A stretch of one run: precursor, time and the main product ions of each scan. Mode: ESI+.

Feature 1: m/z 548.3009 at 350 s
<peaks>
531.277(8);
513.468(7);
487.270(9);
418.148(7);
412.191(7);
397.205(7);
331.299(7);
324.032(7);
279.230(8);
263.125(18);
245.225(8);
218.916(7);
197.101(8);
184.892(6);
184.075(9);
181.110(7);
177.088(6);
146.984(11);
144.043(7);
136.082(7);
135.083(6);
133.064(8);
120.092(6);
119.087(100);
119.031(6);
111.045(12);
107.091(8);
107.076(11)
</peaks>

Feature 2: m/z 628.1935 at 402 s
<peaks>
445.125(9);
430.082(14);
429.087(9);
373.085(14);
361.027(11);
360.030(16);
359.030(31);
357.071(18);
356.070(48);
355.069(92);
343.102(11);
331.102(27);
303.025(22);
301.059(22);
300.064(23);
299.064(91);
297.083(9);
287.010(9);
286.011(19);
285.010(59);
281.053(23);
267.003(20);
239.098(11);
226.046(12);
225.044(47);
224.064(13);
223.063(100);
167.055(12)
</peaks>

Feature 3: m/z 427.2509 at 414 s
<peaks>
427.255(35);
281.068(13);
279.053(11);
265.074(18);
248.991(25);
248.018(18);
247.013(100);
232.998(56);
232.016(10);
231.022(34);
230.998(27);
230.005(14);
229.003(44);
217.002(30);
214.986(33);
213.008(26);
210.993(21);
199.994(12);
198.993(31);
198.010(20);
197.014(23);
195.993(12);
194.998(18);
180.982(32);
179.003(41);
177.088(10);
165.090(12);
164.985(14)
</peaks>

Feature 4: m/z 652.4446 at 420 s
<peaks>
563.378(6);
437.309(12);
436.301(28);
435.454(5);
435.301(95);
435.223(4);
376.217(3);
342.313(5);
314.294(3);
311.301(5);
300.273(3);
296.161(4);
285.306(4);
284.301(6);
282.277(7);
264.270(8);
219.155(20);
218.155(100);
218.111(8);
218.054(3);
189.170(5);
184.084(4);
178.125(3);
121.095(5)
</peaks>

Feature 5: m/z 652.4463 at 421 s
<peaks>
636.627(10);
634.591(7);
506.302(8);
436.308(25);
436.203(9);
435.300(100);
352.322(7);
314.309(7);
292.298(6);
283.266(7);
282.280(13);
278.295(7);
266.291(7);
252.275(7);
232.166(7);
219.159(35);
219.122(8);
218.154(92);
218.114(10);
184.076(8);
183.986(7);
176.117(6);
175.138(7);
148.082(8);
133.089(7);
124.114(7);
109.095(6);
90.065(7)
</peaks>

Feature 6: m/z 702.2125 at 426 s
<peaks>
445.127(8);
431.090(8);
429.087(18);
416.031(8);
373.081(15);
372.103(9);
371.101(21);
361.026(10);
360.028(17);
359.028(34);
357.063(29);
356.070(30);
355.070(100);
341.015(15);
303.019(20);
301.062(8);
300.063(17);
299.062(39);
297.084(10);
286.008(7);
285.009(23);
281.051(13);
266.997(12);
225.043(31);
224.065(8);
223.065(52);
168.056(10);
167.058(17)
</peaks>

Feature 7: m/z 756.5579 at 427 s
<peaks>
756.556(50);
710.936(6);
603.385(6);
520.268(3);
498.285(4);
480.285(9);
462.269(6);
452.188(5);
451.299(6);
389.253(9);
241.138(6);
193.088(8);
185.076(11);
184.074(100);
147.992(5);
146.986(4);
124.993(9);
117.086(5);
106.071(5);
87.043(5)
</peaks>

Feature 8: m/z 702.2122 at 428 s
<peaks>
429.087(23);
373.085(24);
371.102(38);
361.022(14);
360.028(23);
359.028(55);
357.067(21);
356.072(46);
355.069(100);
355.025(17);
342.018(12);
341.017(26);
303.022(24);
301.059(19);
300.064(25);
299.064(92);
298.080(10);
297.082(11);
285.011(47);
281.049(14);
268.977(13);
267.000(15);
225.045(46);
224.064(18);
223.065(82);
184.073(11);
167.056(35);
149.046(15)
</peaks>

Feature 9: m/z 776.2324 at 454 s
<peaks>
447.103(11);
445.792(10);
445.117(12);
431.089(13);
429.089(38);
429.051(13);
373.083(19);
371.102(32);
360.032(14);
359.029(41);
357.069(15);
356.070(22);
355.070(100);
342.996(10);
341.015(9);
303.019(21);
301.063(13);
300.062(27);
299.063(60);
297.077(14);
285.013(20);
281.055(15);
225.041(20);
224.065(11);
223.067(56);
184.073(12);
167.056(34);
147.070(14)
</peaks>

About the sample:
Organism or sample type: Mus musculus
Acquired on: impact
Material: feces
Genotype: ApoE knockout
Study: ApoE-Knockout Mice Hypoxia Antibiotics
Tags: Fecal, Mouse, Hypoxia
